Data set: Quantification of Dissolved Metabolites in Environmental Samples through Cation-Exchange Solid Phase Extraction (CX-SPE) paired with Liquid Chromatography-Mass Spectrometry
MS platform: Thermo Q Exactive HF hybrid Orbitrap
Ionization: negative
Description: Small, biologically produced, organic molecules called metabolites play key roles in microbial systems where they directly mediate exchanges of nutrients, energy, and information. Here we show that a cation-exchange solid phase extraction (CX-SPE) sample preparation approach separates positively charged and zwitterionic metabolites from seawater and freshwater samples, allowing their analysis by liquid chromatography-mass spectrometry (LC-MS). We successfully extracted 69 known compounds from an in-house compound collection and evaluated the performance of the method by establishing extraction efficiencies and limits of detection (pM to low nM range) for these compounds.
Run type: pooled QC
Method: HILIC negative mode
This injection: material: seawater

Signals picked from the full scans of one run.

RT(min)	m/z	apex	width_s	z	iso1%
16.67	110.939	1.3e5	129	-	-
16.67	143.915	5.8e4	66	-	-
16.69	61.027	4.8e4	34	-	-
16.72	136.942	2.5e5	110	-	-
16.72	61.002	1.3e5	7	-	-
16.79	122.035	3.5e5	7	-	-
16.94	96.976	3.5e5	121	-	-
16.94	61.002	9.8e4	5	-	-
16.94	131.993	7.1e4	12	-	-
16.95	118.941	3.4e5	63	-	-
17.00	298.914	5.2e4	105	-	-
17.02	116.934	4.8e4	67	-	-
17.05	146.024	8.7e4	63	-	-
17.05	220.937	5.8e4	52	-	-
17.07	129.091	1.0e5	380	-	-
17.07	61.036	4.6e4	58	-	-
17.08	183.988	1.3e5	14	-	-
17.10	109.941	1.3e5	73	-	-
17.10	111.937	5.2e4	48	-	-
17.12	122.967	3.4e5	72	-	-
17.12	124.051	2.8e5	72	-	-
17.12	198.954	1.0e5	180	-	-
17.12	126.019	3.8e4	86	-	-
17.12	246.100	3.7e4	10	-	-
17.20	61.017	1.5e5	5	-	-
17.20	219.005	3.8e4	7	-	-
17.22	86.024	3.0e5	548	-	-
17.22	320.896	6.7e4	81	-	-
17.22	220.084	4.1e4	20	-	-
17.23	133.040	1.7e5	43	-	-
17.23	139.937	8.5e4	43	-	-
17.23	136.948	4.9e4	68	-	-
17.23	269.117	4.6e4	48	-	-
17.23	227.443	4.4e4	21	-	-
17.23	124.001	4.3e4	103	-	-
17.23	146.047	4.1e4	46	-	-
17.23	61.004	4.1e4	27	-	-
17.27	61.002	2.4e5	9	-	-
17.27	61.027	5.6e4	30	-	-
17.27	227.105	4.0e4	38	-	-
